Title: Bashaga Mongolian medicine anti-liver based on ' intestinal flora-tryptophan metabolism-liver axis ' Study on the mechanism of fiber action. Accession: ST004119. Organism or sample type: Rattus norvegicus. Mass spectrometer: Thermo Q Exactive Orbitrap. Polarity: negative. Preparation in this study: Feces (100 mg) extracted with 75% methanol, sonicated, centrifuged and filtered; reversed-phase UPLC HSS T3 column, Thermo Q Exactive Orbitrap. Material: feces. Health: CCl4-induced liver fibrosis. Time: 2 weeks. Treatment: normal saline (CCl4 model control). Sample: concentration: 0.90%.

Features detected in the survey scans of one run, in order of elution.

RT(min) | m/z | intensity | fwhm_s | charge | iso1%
7.91 | 188.9120 | 2.5e4 | 41 | - | -
7.91 | 549.3794 | 1.9e4 | 39 | - | -
7.94 | 118.9256 | 1.2e5 | 52 | - | -
7.94 | 123.9008 | 8.3e4 | 124 | - | -
7.94 | 655.4786 | 5.8e4 | 46 | 1 | 58
7.94 | 325.1842 | 5.7e4 | 111 | - | -
7.94 | 463.3428 | 5.3e4 | 17 | - | -
7.94 | 566.2185 | 4.3e4 | 20 | - | -
7.94 | 279.7671 | 3.6e4 | 72 | - | -
7.94 | 332.1741 | 2.8e4 | 65 | - | -
7.94 | 445.2594 | 2.8e4 | 11 | - | -
7.94 | 489.8238 | 2.7e4 | 83 | - | -
7.98 | 313.2386 | 2.9e5 | 9 | - | -
7.98 | 458.0852 | 2.6e5 | 11 | 1 | 22
7.98 | 375.2542 | 2.2e5 | 9 | 1 | 32
7.98 | 543.0987 | 1.8e5 | 11 | 1 | 21
7.98 | 380.1660 | 1.5e5 | 9 | - | -
7.98 | 440.1503 | 1.5e5 | 11 | - | -
7.98 | 449.1273 | 1.5e5 | 11 | - | -
7.98 | 455.2416 | 1.4e5 | 11 | - | -
7.98 | 432.1371 | 1.4e5 | 11 | - | -
7.98 | 442.1659 | 1.4e5 | 13 | 1 | 33
7.98 | 485.3272 | 1.3e5 | 11 | - | -
7.98 | 255.1963 | 1.3e5 | 7 | - | -
7.98 | 416.1428 | 1.2e5 | 13 | - | -
7.98 | 465.1559 | 1.2e5 | 11 | - | -
7.98 | 462.0790 | 9.8e4 | 11 | - | -
7.98 | 560.0884 | 9.6e4 | 9 | - | -
7.98 | 433.2184 | 8.1e4 | 13 | - | -
7.98 | 459.1564 | 8.0e4 | 13 | - | -
7.98 | 497.0933 | 6.8e4 | 22 | - | -
7.98 | 331.2313 | 6.7e4 | 7 | - | -
7.98 | 464.3146 | 6.7e4 | 9 | - | -
7.98 | 482.1460 | 6.0e4 | 11 | - | -
7.98 | 445.1742 | 6.0e4 | 11 | - | -
7.98 | 414.1587 | 5.9e4 | 11 | - | -
7.98 | 577.0786 | 5.8e4 | 9 | - | -
7.98 | 395.1730 | 5.7e4 | 13 | - | -
7.98 | 329.2156 | 5.4e4 | 22 | - | -
7.98 | 426.1022 | 5.4e4 | 13 | - | -
7.98 | 451.1244 | 5.4e4 | 9 | - | -
7.98 | 599.3197 | 4.8e4 | 22 | - | -
7.98 | 550.0597 | 4.7e4 | 11 | - | -
7.98 | 298.7334 | 3.7e4 | 70 | - | -
7.98 | 396.1608 | 3.7e4 | 17 | - | -
7.98 | 171.0654 | 3.3e4 | 15 | - | -
7.98 | 134.8956 | 3.3e4 | 20 | - | -
7.98 | 401.1641 | 3.1e4 | 9 | - | -
7.98 | 541.3197 | 2.0e4 | 9 | - | -
7.98 | 841.2741 | 1.8e4 | 15 | - | -
7.98 | 420.1128 | 1.6e4 | 13 | - | -
7.98 | 117.0545 | 1.1e4 | 15 | - | -
8.02 | 293.2123 | 2.2e5 | 9 | 1 | 25
8.02 | 473.3272 | 1.3e5 | 9 | - | -
8.02 | 438.1717 | 5.7e4 | 13 | - | -
8.02 | 475.3430 | 4.6e4 | 11 | - | -
8.02 | 476.1468 | 3.8e4 | 7 | - | -
8.02 | 434.1339 | 3.6e4 | 11 | - | -
8.02 | 177.0912 | 2.4e4 | 28 | - | -
8.05 | 601.4108 | 3.1e5 | 11 | 1 | 33
8.05 | 496.2679 | 2.7e5 | 11 | 1 | 28
8.05 | 281.1580 | 1.7e5 | 6 | - | -
8.05 | 461.3640 | 4.0e4 | 17 | - | -
8.05 | 481.2593 | 3.4e4 | 28 | - | -
8.09 | 451.3429 | 1.8e5 | 11 | - | -
8.09 | 277.1443 | 6.8e4 | 7 | - | -
8.09 | 439.2854 | 6.5e4 | 9 | - | -
8.09 | 363.2753 | 4.9e4 | 9 | - | -
8.09 | 511.3097 | 4.0e4 | 15 | - | -
8.09 | 495.2783 | 2.1e4 | 15 | - | -
8.09 | 647.4156 | 2.1e4 | 13 | - | -
8.12 | 476.2782 | 3.5e5 | 13 | 1 | 26
8.12 | 297.7331 | 3.0e5 | 81 | - | -
8.12 | 295.7361 | 2.5e5 | 70 | - | -
8.12 | 538.3304 | 2.1e5 | 11 | - | -
8.12 | 477.3583 | 1.1e5 | 13 | 1 | 28
8.12 | 568.2176 | 6.6e4 | 7 | - | -
8.12 | 163.8459 | 4.5e4 | 48 | - | -
8.12 | 453.3221 | 4.5e4 | 11 | - | -
8.12 | 293.7414 | 3.5e4 | 22 | - | -
8.12 | 375.2209 | 3.4e4 | 13 | - | -
8.12 | 227.9345 | 2.4e4 | 31 | - | -
8.12 | 475.3070 | 1.9e4 | 24 | - | -
8.16 | 521.2939 | 8.4e4 | 13 | - | -
8.16 | 337.2384 | 7.6e4 | 13 | - | -
8.16 | 470.3121 | 7.1e4 | 7 | - | -
8.16 | 554.3457 | 6.9e4 | 9 | - | -
8.16 | 537.2895 | 3.0e4 | 9 | - | -
8.16 | 345.2442 | 3.0e4 | 20 | - | -
8.16 | 218.8680 | 2.0e4 | 13 | - | -
8.16 | 226.8294 | 1.4e4 | 17 | - | -
8.20 | 363.2210 | 7.7e4 | 11 | - | -
8.20 | 229.8739 | 3.1e4 | 61 | - | -
8.20 | 265.1479 | 3.0e4 | 20 | - | -
8.20 | 264.9445 | 2.1e4 | 24 | - | -
8.23 | 232.8583 | 7.9e4 | 78 | - | -
8.23 | 610.3377 | 4.4e4 | 7 | - | -
8.23 | 552.3668 | 4.0e4 | 9 | - | -
8.23 | 292.8692 | 3.2e4 | 31 | - | -
8.23 | 299.8246 | 2.4e4 | 20 | - | -
8.23 | 341.8362 | 2.4e4 | 17 | - | -
8.23 | 214.8916 | 2.2e4 | 26 | - | -
8.23 | 172.8670 | 2.0e4 | 28 | - | -
8.23 | 171.9096 | 1.8e4 | 44 | - | -
8.23 | 381.3372 | 1.6e4 | 35 | - | -
8.27 | 565.3375 | 3.1e5 | 11 | 1 | 25
8.27 | 564.3327 | 2.9e5 | 11 | - | -
8.27 | 243.1962 | 2.2e5 | 11 | - | -
8.27 | 361.2749 | 1.7e5 | 9 | - | -
8.27 | 595.2889 | 1.5e5 | 11 | 1 | 24
8.27 | 125.8720 | 1.4e5 | 81 | - | -
8.27 | 352.8535 | 1.1e5 | 113 | - | -
8.27 | 362.8754 | 1.1e5 | 224 | - | -
8.27 | 625.4684 | 1.0e5 | 20 | 1 | 47
8.27 | 127.8690 | 9.2e4 | 35 | - | -
8.27 | 221.8419 | 8.0e4 | 117 | - | -
8.27 | 157.8619 | 8.0e4 | 113 | - | -
8.27 | 161.8488 | 5.5e4 | 26 | - | -
8.27 | 472.8334 | 5.4e4 | 91 | - | -
8.27 | 420.8412 | 4.8e4 | 20 | - | -
8.27 | 269.9065 | 4.4e4 | 35 | - | -
8.27 | 161.8837 | 4.2e4 | 26 | - | -
8.27 | 494.7895 | 3.8e4 | 70 | - | -
8.27 | 340.8545 | 3.6e4 | 81 | - | -
8.27 | 457.2971 | 3.5e4 | 15 | - | -
8.27 | 348.8591 | 2.9e4 | 59 | - | -
8.27 | 310.8644 | 2.9e4 | 26 | - | -
8.27 | 261.8509 | 2.9e4 | 35 | - | -
8.27 | 484.7896 | 2.8e4 | 70 | - | -
8.27 | 656.7138 | 2.6e4 | 28 | - | -
8.27 | 326.8464 | 2.6e4 | 28 | - | -
8.27 | 461.3270 | 2.4e4 | 24 | - | -
8.27 | 390.8702 | 2.2e4 | 26 | - | -
8.27 | 343.8933 | 2.2e4 | 39 | - | -
8.27 | 188.9412 | 2.0e4 | 20 | - | -
8.31 | 451.3428 | 1.7e5 | 11 | 1 | 41
8.31 | 215.8680 | 1.7e5 | 33 | - | -
8.31 | 338.8588 | 1.1e5 | 120 | - | -
8.31 | 525.3207 | 9.7e4 | 13 | - | -
8.31 | 497.2893 | 8.8e4 | 17 | 1 | 26
8.31 | 259.8775 | 5.8e4 | 33 | - | -
8.31 | 182.8958 | 5.0e4 | 120 | - | -
8.31 | 244.8844 | 3.5e4 | 28 | - | -
8.31 | 362.7836 | 3.5e4 | 28 | - | -
8.31 | 335.8620 | 3.1e4 | 22 | - | -
8.31 | 593.2184 | 2.6e4 | 24 | - | -
8.31 | 257.8565 | 2.0e4 | 17 | - | -
8.31 | 204.8630 | 1.9e4 | 17 | - | -
8.31 | 129.9585 | 1.7e4 | 28 | - | -
8.31 | 539.3028 | 9.7e3 | 13 | - | -
8.34 | 205.8390 | 1.7e5 | 115 | - | -
8.34 | 225.8968 | 9.2e4 | 35 | - | -
8.34 | 533.2578 | 8.8e4 | 11 | - | -
8.34 | 507.3166 | 5.6e4 | 15 | - | -
8.34 | 159.8591 | 3.4e4 | 35 | - | -
8.34 | 299.9189 | 2.9e4 | 26 | - | -
8.34 | 215.9934 | 2.7e4 | 43 | - | -
8.34 | 540.8209 | 2.6e4 | 17 | - | -
8.34 | 447.3114 | 2.5e4 | 15 | - | -
8.34 | 406.8472 | 1.7e4 | 15 | - | -
8.34 | 165.8935 | 1.6e4 | 20 | - | -
8.38 | 349.2747 | 3.8e5 | 9 | - | -
8.38 | 207.8361 | 1.6e5 | 117 | - | -
8.38 | 299.7302 | 1.3e5 | 81 | - | -
8.38 | 118.9256 | 1.3e5 | 22 | - | -
8.38 | 450.2687 | 1.1e5 | 9 | - | -
8.38 | 453.3222 | 5.4e4 | 9 | - | -
8.38 | 245.9031 | 4.4e4 | 87 | - | -
8.38 | 305.1758 | 4.1e4 | 20 | - | -
8.38 | 301.7275 | 3.2e4 | 28 | - | -
8.38 | 243.8939 | 3.2e4 | 24 | - | -
8.38 | 304.8693 | 2.7e4 | 17 | - | -
8.38 | 219.8622 | 2.3e4 | 17 | - | -
8.38 | 489.3586 | 2.1e4 | 17 | - | -
8.38 | 284.8407 | 1.8e4 | 17 | - | -
8.38 | 328.8275 | 1.8e4 | 17 | - | -
8.41 | 375.2541 | 2.3e5 | 9 | - | -
8.41 | 477.1947 | 1.7e5 | 9 | - | -
8.41 | 219.8449 | 1.3e5 | 83 | - | -
8.41 | 554.3178 | 1.2e5 | 11 | - | -
8.41 | 480.3096 | 1.0e5 | 9 | - | -
8.41 | 217.8651 | 9.9e4 | 35 | - | -
8.41 | 242.8872 | 9.8e4 | 33 | - | -
8.41 | 470.3122 | 9.7e4 | 9 | - | -
8.41 | 535.3097 | 9.3e4 | 13 | - | -
8.41 | 527.3033 | 7.8e4 | 24 | 1 | 33
8.41 | 209.8332 | 6.6e4 | 83 | - | -
8.41 | 244.8965 | 6.0e4 | 123 | - | -
8.41 | 234.8555 | 5.8e4 | 44 | - | -
8.41 | 433.2960 | 5.7e4 | 13 | - | -
8.41 | 491.3225 | 5.5e4 | 11 | - | -
8.41 | 246.8637 | 5.1e4 | 87 | - | -
8.41 | 461.3636 | 3.7e4 | 11 | - | -
8.41 | 487.3429 | 3.0e4 | 15 | - | -
8.41 | 343.2294 | 2.9e4 | 22 | - | -
8.41 | 417.9163 | 2.9e4 | 15 | - | -
8.41 | 197.9016 | 2.7e4 | 28 | - | -
8.41 | 467.2401 | 2.4e4 | 11 | - | -
8.41 | 340.8359 | 1.3e4 | 22 | - | -
8.41 | 179.9354 | 1.1e4 | 17 | - | -
8.45 | 399.2533 | 2.8e5 | 11 | 1 | 31
8.45 | 299.0956 | 2.4e5 | 7 | - | -
8.45 | 431.3166 | 2.1e5 | 9 | 1 | 26
8.45 | 106.0398 | 2.1e5 | 9 | - | -
8.45 | 265.1809 | 1.5e5 | 13 | - | -
8.45 | 328.0983 | 1.2e5 | 7 | - | -
8.45 | 465.7863 | 3.8e4 | 63 | - | -
8.45 | 561.2806 | 3.3e4 | 24 | - | -
8.45 | 383.9571 | 1.1e4 | 9 | - | -
8.49 | 257.2121 | 1.7e5 | 9 | - | -
8.49 | 279.2328 | 1.4e5 | 11 | - | -
8.49 | 407.2805 | 3.6e4 | 15 | - | -
8.49 | 309.8564 | 3.2e4 | 24 | - | -
8.49 | 523.3093 | 2.9e4 | 43 | - | -
8.49 | 120.8976 | 2.9e4 | 19 | - | -
8.49 | 541.3197 | 2.4e4 | 11 | - | -
8.49 | 383.3172 | 2.0e4 | 17 | - | -
8.52 | 647.3621 | 1.7e5 | 13 | 1 | 38
8.52 | 290.8537 | 4.8e4 | 48 | - | -
8.52 | 275.9059 | 4.3e4 | 113 | - | -
8.52 | 195.1384 | 2.9e4 | 28 | - | -
8.52 | 499.3095 | 2.8e4 | 13 | - | -
8.52 | 253.7936 | 2.8e4 | 45 | - | -
8.52 | 268.7789 | 2.5e4 | 37 | - | -
8.52 | 117.0544 | 2.3e4 | 13 | - | -
8.52 | 180.9723 | 1.2e4 | 22 | - | -
8.56 | 446.0885 | 3.0e5 | 6 | - | -
8.56 | 342.2649 | 2.5e5 | 13 | 1 | 22
8.56 | 438.0563 | 2.4e5 | 6 | - | -
8.56 | 347.1715 | 2.2e5 | 6 | - | -
8.56 | 401.0908 | 1.7e5 | 11 | - | -
8.56 | 477.3585 | 1.6e5 | 11 | - | -
8.56 | 456.0696 | 7.8e4 | 9 | - | -
8.56 | 458.0660 | 7.5e4 | 9 | - | -
8.56 | 116.9229 | 4.4e4 | 57 | - | -
8.56 | 316.7787 | 3.2e4 | 33 | - | -
8.56 | 174.8631 | 2.7e4 | 24 | - | -
8.60 | 536.1318 | 1.7e5 | 6 | - | -
8.60 | 118.9256 | 1.5e5 | 9 | - | -
8.60 | 382.1817 | 1.4e5 | 6 | - | -
8.60 | 421.2959 | 1.3e5 | 6 | - | -
8.60 | 353.2155 | 9.6e4 | 11 | - | -
8.60 | 463.3796 | 9.5e4 | 20 | 1 | 31
8.60 | 395.1530 | 9.1e4 | 9 | - | -
8.60 | 479.3380 | 9.0e4 | 26 | - | -
8.60 | 169.8330 | 6.0e4 | 13 | - | -
8.60 | 620.2070 | 5.7e4 | 6 | - | -
8.60 | 582.2338 | 5.1e4 | 9 | - | -
8.60 | 347.2591 | 4.7e4 | 11 | - | -
8.60 | 505.3537 | 4.2e4 | 17 | - | -
8.60 | 495.2989 | 4.1e4 | 26 | - | -
8.60 | 246.8949 | 4.1e4 | 39 | - | -
8.60 | 469.2572 | 3.6e4 | 17 | - | -
8.60 | 158.8457 | 2.7e4 | 19 | - | -
8.60 | 247.8986 | 2.5e4 | 41 | - | -
8.60 | 138.0185 | 2.5e4 | 52 | - | -
8.60 | 117.9304 | 1.3e4 | 11 | - | -
8.63 | 632.1891 | 3.5e5 | 9 | 1 | 33
8.63 | 521.2205 | 3.2e5 | 9 | - | -
8.63 | 596.2125 | 3.0e5 | 9 | - | -
8.63 | 106.0397 | 2.1e5 | 9 | - | -
8.63 | 598.2090 | 1.9e5 | 9 | - | -
8.63 | 538.1288 | 1.7e5 | 9 | - | -
8.63 | 555.3440 | 1.2e5 | 6 | - | -
8.63 | 623.2316 | 6.9e4 | 9 | - | -
8.63 | 463.3429 | 4.6e4 | 11 | - | -
8.63 | 225.1492 | 4.2e4 | 26 | - | -
8.63 | 130.0399 | 4.1e4 | 26 | - | -
8.63 | 203.7986 | 3.9e4 | 13 | - | -
8.63 | 513.2887 | 3.2e4 | 9 | - | -
8.63 | 295.9223 | 2.9e4 | 48 | - | -
8.63 | 277.7700 | 2.8e4 | 33 | - | -
8.63 | 323.2591 | 2.7e4 | 11 | - | -
8.63 | 115.9237 | 2.6e4 | 15 | - | -
8.63 | 622.4395 | 2.4e4 | 35 | - | -
8.67 | 601.4110 | 1.6e5 | 13 | - | -
8.67 | 459.3481 | 1.1e5 | 13 | - | -
8.67 | 459.3119 | 1.0e5 | 9 | - | -
8.67 | 439.2466 | 8.4e4 | 15 | - | -
8.67 | 623.4526 | 8.1e4 | 45 | 1 | 42
8.67 | 326.9032 | 6.2e4 | 54 | - | -
8.67 | 296.7364 | 3.9e4 | 28 | - | -
8.67 | 197.9057 | 3.5e4 | 39 | - | -
8.67 | 218.8244 | 3.5e4 | 56 | - | -
8.67 | 126.8798 | 3.0e4 | 13 | - | -
8.67 | 493.1121 | 2.8e4 | 9 | - | -
8.67 | 603.4249 | 2.7e4 | 17 | - | -
8.67 | 214.8585 | 2.3e4 | 15 | - | -
8.67 | 102.9313 | 2.3e4 | 28 | - | -
8.70 | 337.1997 | 2.6e5 | 9 | - | -
8.70 | 295.2278 | 2.0e5 | 11 | - | -
8.70 | 311.2018 | 8.8e4 | 9 | - | -
8.70 | 225.8969 | 7.7e4 | 13 | - | -
8.70 | 249.1494 | 7.3e4 | 11 | - | -
8.70 | 228.9043 | 4.3e4 | 99 | - | -
8.70 | 331.2313 | 4.1e4 | 19 | - | -
8.70 | 593.3688 | 3.8e4 | 19 | - | -
8.70 | 480.3411 | 3.3e4 | 52 | - | -
8.70 | 119.9063 | 3.1e4 | 11 | - | -
8.70 | 328.9039 | 2.8e4 | 9 | - | -
8.70 | 267.9278 | 2.5e4 | 15 | - | -
8.70 | 222.8405 | 2.4e4 | 26 | - | -
8.70 | 116.8935 | 1.5e4 | 15 | - | -
8.74 | 441.3011 | 3.7e5 | 6 | - | -
8.74 | 250.1446 | 2.9e5 | 9 | - | -
8.74 | 580.2345 | 1.3e5 | 13 | - | -
8.74 | 387.2906 | 6.2e4 | 9 | - | -
8.74 | 557.3144 | 3.1e4 | 15 | - | -
8.74 | 363.8759 | 2.6e4 | 24 | - | -
8.74 | 190.8581 | 2.2e4 | 28 | - | -
8.78 | 461.3275 | 1.1e5 | 6 | - | -
8.78 | 580.3331 | 9.9e4 | 15 | - | -
8.78 | 547.1145 | 7.8e4 | 19 | - | -
8.78 | 553.3150 | 5.3e4 | 13 | - | -
8.78 | 449.3271 | 4.3e4 | 30 | - | -
8.81 | 382.1816 | 3.8e5 | 9 | - | -
8.81 | 397.1893 | 3.7e5 | 9 | - | -
8.81 | 464.0941 | 3.1e5 | 9 | - | -
8.81 | 434.1529 | 2.8e5 | 9 | 1 | 27
8.81 | 447.1898 | 2.5e5 | 9 | - | -
8.81 | 440.1872 | 2.4e5 | 9 | - | -
8.81 | 545.1143 | 2.4e5 | 11 | - | -
8.81 | 442.1657 | 2.3e5 | 9 | - | -
8.81 | 499.1094 | 2.2e5 | 11 | 1 | 34
8.81 | 467.1719 | 2.2e5 | 9 | - | -
8.81 | 398.1764 | 2.2e5 | 9 | - | -
8.81 | 481.1702 | 2.1e5 | 9 | - | -
8.81 | 150.8885 | 2.1e5 | 11 | - | -
8.81 | 471.3480 | 2.0e5 | 11 | - | -
8.81 | 451.1431 | 1.6e5 | 15 | - | -
8.81 | 354.1880 | 1.5e5 | 17 | - | -
8.81 | 428.1867 | 1.2e5 | 11 | - | -
8.81 | 464.1798 | 1.2e5 | 9 | - | -
8.81 | 491.3380 | 1.2e5 | 11 | - | -
8.81 | 443.3168 | 1.1e5 | 13 | - | -
8.81 | 492.1091 | 1.0e5 | 37 | - | -
8.81 | 449.1848 | 1.0e5 | 9 | - | -
8.81 | 428.1175 | 9.6e4 | 9 | - | -
8.81 | 179.8410 | 9.5e4 | 9 | - | -
8.81 | 416.1738 | 9.4e4 | 9 | - | -
8.81 | 403.1795 | 8.6e4 | 11 | - | -
8.81 | 177.8439 | 8.3e4 | 9 | - | -
8.81 | 138.8889 | 8.1e4 | 13 | - | -
8.81 | 562.1037 | 6.7e4 | 9 | - | -
8.81 | 264.9445 | 6.1e4 | 15 | - | -
8.81 | 567.0965 | 6.0e4 | 17 | - | -
8.81 | 301.0334 | 5.3e4 | 9 | - | -
8.81 | 515.1772 | 5.0e4 | 11 | - | -
8.81 | 329.0280 | 4.9e4 | 11 | - | -
8.81 | 178.8426 | 4.8e4 | 13 | - | -
8.81 | 356.0473 | 4.5e4 | 17 | - | -
8.81 | 365.1401 | 2.0e4 | 15 | - | -
8.85 | 403.2853 | 3.7e5 | 15 | 1 | 28
8.85 | 153.8675 | 3.1e5 | 39 | - | -
8.85 | 608.1884 | 2.6e5 | 6 | - | -
8.85 | 570.2141 | 2.5e5 | 6 | 1 | 25
8.85 | 155.8646 | 2.1e5 | 39 | - | -
8.85 | 118.8985 | 1.9e5 | 11 | - | -
8.85 | 134.8956 | 1.7e5 | 28 | - | -
8.85 | 445.3325 | 1.1e5 | 13 | - | -
8.85 | 461.1717 | 9.4e4 | 9 | - | -
8.85 | 618.2100 | 7.8e4 | 13 | - | -
8.85 | 433.2956 | 7.7e4 | 13 | - | -
8.85 | 582.2332 | 7.6e4 | 11 | 1 | 54
8.85 | 236.8168 | 7.6e4 | 71 | - | -
8.85 | 152.8855 | 7.4e4 | 11 | - | -
8.85 | 461.3637 | 6.4e4 | 9 | - | -
8.85 | 120.8955 | 6.2e4 | 26 | - | -
8.85 | 220.8726 | 6.0e4 | 9 | - | -
8.85 | 453.1399 | 5.7e4 | 11 | - | -
8.85 | 365.2696 | 5.3e4 | 9 | - | -
8.85 | 457.2956 | 5.2e4 | 9 | - | -
8.85 | 167.8358 | 4.9e4 | 11 | - | -
8.85 | 171.8306 | 4.6e4 | 6 | - | -
8.85 | 162.9128 | 3.8e4 | 30 | - | -
8.85 | 489.3582 | 3.7e4 | 17 | - | -
8.85 | 185.9254 | 3.3e4 | 35 | - | -
8.85 | 166.0218 | 1.7e4 | 15 | - | -
8.88 | 568.2173 | 3.1e5 | 9 | - | -
8.88 | 234.8195 | 2.1e5 | 56 | - | -
8.88 | 620.2065 | 8.7e4 | 11 | - | -
8.88 | 494.1062 | 6.7e4 | 43 | - | -
8.88 | 235.8196 | 5.9e4 | 32 | - | -
8.88 | 760.5177 | 3.1e4 | 71 | - | -
8.88 | 609.2518 | 3.0e4 | 11 | - | -
8.88 | 417.9166 | 2.5e4 | 24 | - | -
8.92 | 591.3184 | 1.2e5 | 15 | - | -
8.92 | 535.3096 | 7.6e4 | 19 | - | -
8.92 | 116.9230 | 4.2e4 | 26 | - | -
8.92 | 270.7786 | 2.4e4 | 32 | - | -
8.95 | 551.3437 | 1.9e5 | 11 | - | -
8.95 | 404.8461 | 2.5e4 | 13 | - | -
8.95 | 605.4786 | 2.1e4 | 26 | - | -
8.95 | 129.0182 | 2.0e4 | 24 | - | -
8.99 | 405.3012 | 2.5e5 | 9 | - | -
8.99 | 585.3520 | 1.1e5 | 9 | - | -
8.99 | 409.2958 | 1.1e5 | 11 | - | -
8.99 | 389.2699 | 9.9e4 | 11 | - | -
8.99 | 526.1287 | 6.3e4 | 9 | - | -
8.99 | 524.1321 | 6.0e4 | 11 | - | -
